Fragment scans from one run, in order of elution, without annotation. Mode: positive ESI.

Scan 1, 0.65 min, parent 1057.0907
- very strong [above 70% of base peak]: 943.973
- strong [30-70%]: 944.022	945.015	715.698	136.080
- medium [10-30%]: 554.101	803.633	836.748	137.075	711.683	766.116	830.628	526.763	481.952

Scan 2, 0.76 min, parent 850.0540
- very strong [above 70% of base peak]: 808.000
- strong [30-70%]: 563.973	155.005	675.974	175.989	653.967
- medium [10-30%]: 284.931	630.775	809.019	615.063	203.065	429.955	807.932	655.990

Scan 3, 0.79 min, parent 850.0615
- very strong [above 70% of base peak]: 807.998
- strong [30-70%]: 809.015	564.002	574.601	606.961
- medium [10-30%]: 278.880	676.010	175.955	808.084	619.623	583.990	680.967	317.986	328.935

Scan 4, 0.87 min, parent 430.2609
- very strong [above 70% of base peak]: 121.072
- strong [30-70%]: 285.971	259.910	146.993	202.878	109.067	149.097	156.978	347.194	229.914	332.221	427.223	211.003	243.822

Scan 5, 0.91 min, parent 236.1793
- very strong [above 70% of base peak]: 163.088	120.044
- medium [10-30%]: 121.050	117.132	70.064	187.976
- weak [below 10%]: 81.073	92.050	165.085	164.090	85.936	152.009	174.972	134.100

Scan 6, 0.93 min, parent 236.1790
- very strong [above 70% of base peak]: 120.045	163.085
- strong [30-70%]: 164.091
- medium [10-30%]: 100.116	92.934	138.960
- weak [below 10%]: 121.044	88.964	137.969	92.048	111.052	134.153	134.954	154.077

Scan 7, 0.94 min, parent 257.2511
- very strong [above 70% of base peak]: 134.959
- strong [30-70%]: 197.914	165.068	199.027	107.085	176.925	104.929	119.960	203.937
- medium [10-30%]: 236.871

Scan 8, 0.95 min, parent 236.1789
- very strong [above 70% of base peak]: 120.045
- strong [30-70%]: 163.086
- medium [10-30%]: 92.048	164.088	121.047
- weak [below 10%]: 144.894	103.134	120.067	77.103	222.948	171.058	105.143	120.984	195.947

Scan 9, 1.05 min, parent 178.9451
- very strong [above 70% of base peak]: 101.004
- strong [30-70%]: 102.957	126.974
- weak [below 10%]: 98.979

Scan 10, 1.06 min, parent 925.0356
- very strong [above 70% of base peak]: 922.011
- strong [30-70%]: 923.020
- medium [10-30%]: 677.969	789.985
- weak [below 10%]: 565.969	627.996	657.966	566.946	247.937	790.992	377.248	453.951	321.928	678.960

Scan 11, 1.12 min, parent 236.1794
- very strong [above 70% of base peak]: 120.045
- strong [30-70%]: 163.087
- medium [10-30%]: 92.051
- weak [below 10%]: 164.088	121.047	100.114	119.972	136.863	112.019	87.938	44.905	93.061	188.057	102.860

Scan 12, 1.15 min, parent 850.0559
- very strong [above 70% of base peak]: 807.993
- strong [30-70%]: 675.969	133.987	319.951	410.971	614.777	232.908	684.716
- medium [10-30%]: 583.980	809.001	809.976	801.124	187.946	491.952

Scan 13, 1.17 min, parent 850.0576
- very strong [above 70% of base peak]: 807.997
- strong [30-70%]: 636.707	657.954	471.968	218.910	479.848	596.673	809.002	545.941	317.801	255.972	473.140	543.953	635.949

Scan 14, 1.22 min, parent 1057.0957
- very strong [above 70% of base peak]: 943.992
- strong [30-70%]: 516.712
- medium [10-30%]: 826.732	136.068	207.795	827.144	914.986	685.050	154.950	668.786	878.790	1021.923	946.002	772.935

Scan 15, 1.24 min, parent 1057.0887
- very strong [above 70% of base peak]: 943.986
- strong [30-70%]: 105.975	137.075	140.070
- medium [10-30%]: 944.197	136.073	822.080	768.100	968.650	857.957	444.780	518.323	944.992	945.953

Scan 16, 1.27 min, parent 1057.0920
- very strong [above 70% of base peak]: 943.991
- strong [30-70%]: 136.074
- medium [10-30%]: 1008.959	875.288	187.065	862.312	945.947	759.262	853.724	829.997	868.624	977.896	944.970	945.010

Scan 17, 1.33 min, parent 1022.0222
- very strong [above 70% of base peak]: 944.009
- strong [30-70%]: 943.964	638.300	951.961	60.999	945.371	355.014	823.970	510.775	283.080	867.275	734.686	430.830
- medium [10-30%]: 944.999

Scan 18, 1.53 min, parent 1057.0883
- very strong [above 70% of base peak]: 943.979
- strong [30-70%]: 136.074
- medium [10-30%]: 977.936	490.862	411.257	545.927	506.869	944.960	132.987	405.859	942.038	764.843	853.613	946.999

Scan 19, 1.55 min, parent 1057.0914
- very strong [above 70% of base peak]: 943.992
- strong [30-70%]: 154.087	780.717	942.204	945.029	548.493	596.722	577.711	851.766
- medium [10-30%]: 795.894	954.591	946.013	596.863	361.849

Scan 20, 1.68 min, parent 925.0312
- very strong [above 70% of base peak]: 922.011
- strong [30-70%]: 923.015
- medium [10-30%]: 789.985	677.972
- weak [below 10%]: 565.956	563.956	453.951	807.972	319.937	566.948	247.940	922.900	190.121	515.966

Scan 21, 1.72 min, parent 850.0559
- very strong [above 70% of base peak]: 807.974
- strong [30-70%]: 133.975	808.044	693.986	808.007	543.772	442.002	231.910	618.736	675.975	452.770	563.954	226.954	467.813

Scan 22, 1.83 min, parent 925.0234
- very strong [above 70% of base peak]: 922.011
- strong [30-70%]: 923.003
- medium [10-30%]: 677.970
- weak [below 10%]: 789.986	790.989	250.914	453.935	545.954	341.949	339.934	921.889	769.970	389.908	925.013

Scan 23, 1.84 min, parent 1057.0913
- very strong [above 70% of base peak]: 943.993
- medium [10-30%]: 136.070	468.033	944.987	107.968	672.925	196.067	592.766	1021.935	943.920	536.335	969.487	561.028	948.011

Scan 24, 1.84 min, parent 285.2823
- very strong [above 70% of base peak]: 182.940	236.862	196.123	97.066	184.086
- strong [30-70%]: 186.932	184.889
- medium [10-30%]: 93.050	142.891

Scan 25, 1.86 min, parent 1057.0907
- very strong [above 70% of base peak]: 943.990
- strong [30-70%]: 137.073	944.123	945.003	136.071	562.835	563.940	953.792
- medium [10-30%]: 944.953	534.088	945.984	1009.946	740.730	943.879

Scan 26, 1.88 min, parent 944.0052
- very strong [above 70% of base peak]: 944.014	107.966	728.930	789.790
- strong [30-70%]: 831.660	823.752	612.706	649.669	753.962	788.946	881.458	552.855	657.198	685.716

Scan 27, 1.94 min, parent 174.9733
- very strong [above 70% of base peak]: 156.967
- strong [30-70%]: 138.962	132.945	132.075
- medium [10-30%]: 122.941

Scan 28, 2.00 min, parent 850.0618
- very strong [above 70% of base peak]: 807.999
- strong [30-70%]: 808.967
- medium [10-30%]: 634.379	588.814	236.963	135.005	162.837	317.947	563.945	604.962	299.943	574.081	279.935	441.985

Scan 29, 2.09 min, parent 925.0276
- very strong [above 70% of base peak]: 922.012
- medium [10-30%]: 923.012	677.971	789.981	790.020
- weak [below 10%]: 545.950	247.937	321.930	565.961	678.977	657.957	790.975	566.956	453.953

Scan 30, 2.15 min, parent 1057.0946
- very strong [above 70% of base peak]: 943.994
- strong [30-70%]: 136.075	944.968
- medium [10-30%]: 118.974	1033.797	697.998	777.672	107.906	298.116	923.034	676.725	944.082	905.660	961.960

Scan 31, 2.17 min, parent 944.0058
- very strong [above 70% of base peak]: 107.970	395.473	495.202	849.195	769.933	683.135	763.837
- strong [30-70%]: 676.907	680.261	921.995	133.975	498.805	666.312	920.594

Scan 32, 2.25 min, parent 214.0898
- very strong [above 70% of base peak]: 136.073
- strong [30-70%]: 154.933	123.095	55.989	158.909	101.005	184.932	188.055	133.929	156.963	168.915	170.936
- medium [10-30%]: 195.930

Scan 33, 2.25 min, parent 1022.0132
- very strong [above 70% of base peak]: 944.015
- strong [30-70%]: 656.938	764.865	733.850	943.963
- medium [10-30%]: 789.997	904.599	756.314	946.234	568.121	680.764	937.950	816.952	677.962

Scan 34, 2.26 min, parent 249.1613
- very strong [above 70% of base peak]: 136.073
- medium [10-30%]: 52.070	136.117	183.924	80.087	137.079	230.926	149.056	227.978

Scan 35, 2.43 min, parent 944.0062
- very strong [above 70% of base peak]: 944.000
- strong [30-70%]: 659.103	314.987	391.860	622.142	643.767	126.031	479.900	922.018
- medium [10-30%]: 578.807	832.912	523.862	658.699	714.936

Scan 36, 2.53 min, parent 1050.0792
- very strong [above 70% of base peak]: 129.049
- strong [30-70%]: 114.106	937.944	657.463	923.003	636.109	677.983
- medium [10-30%]: 607.019	522.919	807.066	675.989	1021.972	652.639	720.096

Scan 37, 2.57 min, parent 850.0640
- very strong [above 70% of base peak]: 808.006
- strong [30-70%]: 348.977
- medium [10-30%]: 685.941	563.961	670.877	641.245	810.010	675.964	694.311	707.071	370.969	584.961	660.161	509.921

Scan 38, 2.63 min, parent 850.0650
- very strong [above 70% of base peak]: 807.996
- strong [30-70%]: 382.843	488.769	574.948	332.217	808.379	486.989	327.071	529.118	585.091	674.836	272.880	457.389	493.984

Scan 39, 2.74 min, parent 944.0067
- very strong [above 70% of base peak]: 943.998
- strong [30-70%]: 442.479	184.981	107.971	717.840	822.925	692.677	745.820	220.979	307.250	942.015	498.489	657.969	648.670

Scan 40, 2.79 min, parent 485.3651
- very strong [above 70% of base peak]: 485.360
- strong [30-70%]: 184.172	123.119	178.015	170.985	303.192	385.257	102.089	124.117	350.871
- medium [10-30%]: 186.176	315.061	202.104	410.048

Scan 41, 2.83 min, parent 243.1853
- very strong [above 70% of base peak]: 102.092
- strong [30-70%]: 123.118	196.113	168.080
- medium [10-30%]: 103.094	102.120	140.060	49.899	48.003	102.060	126.099	167.068	197.119	121.100

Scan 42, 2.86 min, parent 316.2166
- very strong [above 70% of base peak]: 115.042	216.123	159.065
- strong [30-70%]: 203.877
- medium [10-30%]: 191.053	119.079	126.055	75.888	123.110	255.065	166.091	102.090	233.036	144.064

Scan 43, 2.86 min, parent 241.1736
- very strong [above 70% of base peak]: 196.112	167.075
- strong [30-70%]: 168.079
- medium [10-30%]: 197.112	102.090	196.156	180.076	95.092	123.119	129.965	160.118	88.108	194.102	203.116

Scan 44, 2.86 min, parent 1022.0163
- very strong [above 70% of base peak]: 943.992
- strong [30-70%]: 522.478	842.636
- medium [10-30%]: 789.439	599.721	753.744	944.975	707.998	744.912	945.053	457.973	675.762	719.846	712.916

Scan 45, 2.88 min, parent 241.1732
- very strong [above 70% of base peak]: 196.113
- strong [30-70%]: 168.080	167.072
- medium [10-30%]: 118.065	197.122	194.095	169.084
- weak [below 10%]: 195.105	64.031	193.105	232.948	93.051	119.897	152.952

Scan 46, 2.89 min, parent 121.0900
- very strong [above 70% of base peak]: 87.018	119.065	115.054
- strong [30-70%]: 68.890

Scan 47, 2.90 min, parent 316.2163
- very strong [above 70% of base peak]: 116.109
- strong [30-70%]: 123.116
- medium [10-30%]: 159.078	165.062	185.997	115.910	78.885	95.086	196.098	143.091	142.126	143.125	207.881	94.886

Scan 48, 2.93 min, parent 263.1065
- very strong [above 70% of base peak]: 91.053
- strong [30-70%]: 157.074	175.087	158.059	120.084	158.200	192.088	72.061	91.079	218.172	130.083	153.071	130.065	160.989

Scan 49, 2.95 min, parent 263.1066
- very strong [above 70% of base peak]: 120.081	91.055
- strong [30-70%]: 130.066	175.085	103.054
- medium [10-30%]: 158.063	128.051	157.077	131.064	191.083	147.092	172.072	119.070	131.091

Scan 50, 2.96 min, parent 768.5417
- very strong [above 70% of base peak]: 307.059	261.038
- strong [30-70%]: 64.016	242.153	502.037	202.031	304.097	402.103	412.288	442.978	743.984	312.917	385.086	136.071

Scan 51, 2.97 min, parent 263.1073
- very strong [above 70% of base peak]: 120.081	175.087	130.067
- strong [30-70%]: 91.055	158.060	157.076	203.081	145.050	103.055
- medium [10-30%]: 128.047	123.119	172.074	116.107	146.056

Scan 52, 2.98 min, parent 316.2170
- very strong [above 70% of base peak]: 102.093
- strong [30-70%]: 165.068	231.059	126.027	217.062	123.117	95.086	121.103	166.075	210.056
- medium [10-30%]: 107.052	201.037	118.032	272.052

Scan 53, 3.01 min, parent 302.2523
- very strong [above 70% of base peak]: 143.095
- strong [30-70%]: 159.067	202.105	203.113
- medium [10-30%]: 99.046	115.067	117.067	146.047	123.124	228.136	245.146	209.145	170.081	100.047

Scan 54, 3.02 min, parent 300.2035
- very strong [above 70% of base peak]: 145.054
- strong [30-70%]: 123.117	202.105	198.937	93.049	101.079	119.139
- medium [10-30%]: 209.135	146.061	116.038	103.096	159.067	101.949	101.023

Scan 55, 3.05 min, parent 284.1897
- very strong [above 70% of base peak]: 145.051	123.116
- strong [30-70%]: 202.106	126.057	101.025
- medium [10-30%]: 143.095	63.029	184.986	102.093	162.076	228.132	226.098	237.095	204.113

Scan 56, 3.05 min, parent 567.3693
- very strong [above 70% of base peak]: 202.108
- strong [30-70%]: 486.286	336.056	329.055
- medium [10-30%]: 189.973	135.003	228.115	485.293	152.945	334.045	486.327	327.230	400.082	305.832

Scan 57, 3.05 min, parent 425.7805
- very strong [above 70% of base peak]: 202.108
- medium [10-30%]: 184.130	284.697	167.168	245.142	141.160	145.053	159.927	193.221	72.096	102.088	306.114	123.114	314.970

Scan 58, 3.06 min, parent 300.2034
- very strong [above 70% of base peak]: 102.092	203.109
- strong [30-70%]: 216.122	92.888	202.111	124.120	98.095	103.094	143.094	192.909	284.230	216.889	95.092	176.087

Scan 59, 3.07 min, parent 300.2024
- very strong [above 70% of base peak]: 102.091
- strong [30-70%]: 202.109	145.050	123.117
- medium [10-30%]: 99.045	203.107	219.202	128.112	146.049	176.086	98.097	184.129	115.039	186.073

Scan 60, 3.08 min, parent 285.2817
- very strong [above 70% of base peak]: 145.052	202.110
- strong [30-70%]: 101.026	103.100	107.042	126.058	102.062	146.052
- medium [10-30%]: 143.094	205.030	223.130	109.096	143.049	234.893

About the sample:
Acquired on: maXis
Dose: 10 µM
Run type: standard
Extract: methanol
Project: NIH Pharmacologically Active Library
Accession: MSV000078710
